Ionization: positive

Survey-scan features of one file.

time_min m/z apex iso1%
18.11 137.964 7.1e0 -
18.12 275.889 3.4e1 -
18.13 115.967 4.5e1 -
18.13 165.453 4.4e1 -
18.13 310.856 4.0e1 -
18.13 225.897 1.3e1 -
18.14 112.964 2.6e1 -
18.15 126.965 1.7e1 -
18.15 332.880 9.1e0 -
18.17 185.977 1.1e1 -
18.18 115.966 3.0e1 -
18.18 259.886 2.3e1 -
18.18 339.865 9.1e0 -
18.19 108.968 6.5e0 -
18.20 186.962 6.4e1 -
18.20 114.967 4.7e1 -
18.20 500.774 5.1e0 -
18.21 310.845 2.9e1 -
18.22 143.961 3.8e1 -
18.22 140.970 1.8e1 -
18.22 420.789 7.1e0 -
18.23 100.513 1.3e1 -
18.23 340.838 6.7e0 -
18.23 484.825 3.0e0 -
18.24 144.988 1.3e1 -
18.24 328.847 6.1e0 -
18.25 412.765 1.0e1 -
18.25 388.856 6.1e0 -
18.25 138.981 6.1e0 -
18.26 133.929 7.1e0 -
18.27 193.923 6.5e1 -
18.27 518.692 6.6e0 -
18.27 125.970 1.3e1 -
18.28 338.851 4.3e1 -
18.29 130.967 9.9e1 -
18.29 153.954 1.2e1 -
18.29 137.973 9.8e0 -
18.30 139.964 3.8e1 -
18.31 126.972 1.4e1 -
18.31 160.974 6.1e0 -
18.31 191.919 6.1e0 -
18.32 210.919 1.1e1 -
18.32 137.979 3.0e0 -
18.33 102.089 9.1e0 -
18.34 142.963 3.8e1 -
18.34 111.024 1.9e1 -
18.34 311.871 9.7e0 -
18.35 182.977 4.2e1 -
18.35 118.946 1.9e1 -
18.37 526.726 5.1e0 -
18.39 159.970 4.7e1 -
18.39 139.971 4.2e1 -
18.39 111.020 1.7e1 -
18.39 100.506 9.1e0 -
18.41 277.887 1.1e1 -
18.43 129.965 7.1e0 -
18.43 151.947 6.1e0 -
18.43 628.640 4.1e0 -
18.43 100.510 4.1e0 -
18.43 536.720 3.0e0 -
18.44 130.971 7.2e1 -
18.44 346.881 2.0e0 -
18.45 107.951 1.3e1 -
18.45 102.083 5.4e0 -
18.46 125.962 5.7e0 -
18.47 193.928 4.2e1 -
18.47 404.815 4.1e0 -
18.48 114.073 1.3e1 -
18.48 146.942 1.1e1 -
18.48 124.956 5.1e0 -
18.48 101.059 3.4e0 -
18.48 131.986 3.0e0 -
18.49 158.966 1.1e2 -
18.49 142.968 3.5e1 -
18.49 103.953 4.1e0 -
18.51 108.957 6.1e0 -
18.51 466.722 3.0e0 -
18.51 454.780 2.0e0 -
18.52 128.954 5.7e1 -
18.52 118.944 4.3e1 -
18.52 112.955 1.2e1 -
18.52 152.960 3.0e0 -
18.52 109.969 3.0e0 -
18.53 172.000 4.6e0 -
18.54 107.956 2.2e1 -
18.54 111.981 1.0e1 -
18.54 147.956 5.1e0 -
18.55 143.968 3.4e1 -
18.55 163.109 6.1e0 -
18.56 387.786 4.1e0 -
18.57 159.974 2.3e1 -
18.57 182.989 2.1e1 -
18.58 103.953 5.1e0 -
18.58 525.710 4.1e0 -
18.59 136.950 3.0e0 -
18.59 285.061 2.0e0 -
18.60 118.947 4.6e1 -
18.60 511.707 3.0e0 -
18.60 263.870 1.7e1 -
18.61 234.947 8.0e0 -
18.61 126.944 4.1e0 -
18.63 117.938 4.4e1 -
18.63 114.075 7.6e0 -
18.66 100.932 1.2e1 -
18.66 110.976 4.1e0 -
18.66 156.000 3.0e0 -
18.67 157.040 6.1e0 -
18.67 153.945 2.0e0 -
18.68 246.877 2.0e1 -
18.68 144.987 3.8e0 -
18.69 111.026 9.1e0 -
18.69 311.845 3.0e0 -
18.70 155.006 8.1e0 -
18.70 310.836 7.7e0 -
18.70 103.958 3.0e0 -
18.70 126.976 3.0e0 -
18.71 119.941 2.0e0 -
18.72 130.970 4.6e1 -
18.72 100.958 4.1e0 -
18.73 135.948 4.2e1 -
18.75 143.968 3.1e1 -
18.75 151.951 5.1e0 -
18.76 107.956 1.7e1 -
18.76 116.941 7.1e0 -
18.76 281.052 4.1e0 -
18.77 211.923 6.1e0 -
18.78 163.095 1.0e1 -
18.79 129.036 4.3e0 -
18.80 142.965 2.2e1 -
18.80 195.919 8.5e0 -
18.81 143.960 2.3e1 -
18.82 113.966 8.3e1 -
18.83 218.868 3.0e0 -
18.84 118.941 4.8e1 -
18.84 203.042 3.0e0 -
18.87 145.936 3.9e1 -
18.87 112.959 6.8e0 -
18.88 119.940 5.6e0 -
18.89 143.962 2.4e1 -
18.92 115.939 3.0e0 -
18.93 144.961 4.1e0 -
18.93 103.962 4.1e0 -
18.93 471.808 3.0e0 -
18.94 158.964 6.1e1 -
18.95 262.876 8.0e0 -
18.96 107.953 2.2e1 -
18.97 305.902 5.1e0 -
18.98 126.981 3.0e0 -
18.98 114.072 6.1e0 -
18.98 102.096 6.1e0 -
18.98 101.965 5.1e0 -
18.98 140.965 5.1e0 -
18.98 287.919 2.0e0 -
18.99 135.953 3.2e1 -
19.00 170.910 4.1e0 -
19.01 158.962 6.1e1 -
19.02 128.955 4.1e1 -
19.03 117.948 2.2e1 -
19.04 113.967 6.2e1 -
19.04 117.939 4.6e1 -
19.04 147.047 4.1e0 -
19.06 238.948 4.5e0 -
19.07 171.159 5.1e0 -
19.08 113.959 3.6e1 -
19.09 107.955 2.2e1 -
19.09 246.877 8.3e0 -
19.09 129.037 5.1e0 -
19.09 363.806 4.1e0 -
19.10 105.965 6.1e0 -
19.10 140.989 4.6e0 -
19.11 143.966 3.1e1 -
19.11 480.722 3.0e0 -
19.12 117.935 3.5e1 -
19.13 139.051 3.0e0 -
19.14 151.947 6.4e0 -
19.14 100.939 1.5e1 -
19.14 182.965 8.4e0 -
19.15 149.047 1.1e1 -
19.15 160.972 3.0e0 -
19.16 105.954 6.1e0 -
19.17 158.000 3.0e0 -
19.18 143.961 2.4e1 -
19.18 195.920 1.1e1 -
19.18 114.073 8.1e0 -
19.18 235.871 6.2e0 -
19.19 102.083 4.5e0 -
19.19 259.869 3.0e0 -
19.20 107.954 2.1e1 -
19.21 113.967 5.5e1 -
19.21 149.945 1.0e1 -
19.21 116.950 8.1e0 -
19.22 195.909 7.1e0 -
19.23 149.035 1.2e1 -
19.24 100.949 6.1e0 -
19.25 163.949 1.8e1 -
19.27 101.947 3.0e0 -
19.28 130.970 3.4e1 -
19.30 171.137 2.0e0 -
19.32 101.961 5.1e0 -
19.33 103.955 3.0e0 -
19.34 158.962 6.3e1 -
19.34 521.712 3.0e0 -
19.36 102.090 6.9e0 -
19.36 131.928 4.1e0 -
19.38 101.048 5.1e0 -
19.38 176.984 2.0e0 -
19.39 145.930 2.9e1 -
19.39 107.948 2.2e1 -
19.39 146.941 2.0e1 -
19.41 161.973 2.0e0 -
19.42 264.870 4.1e0 -
19.44 151.950 4.1e0 -
19.45 145.939 3.9e1 -
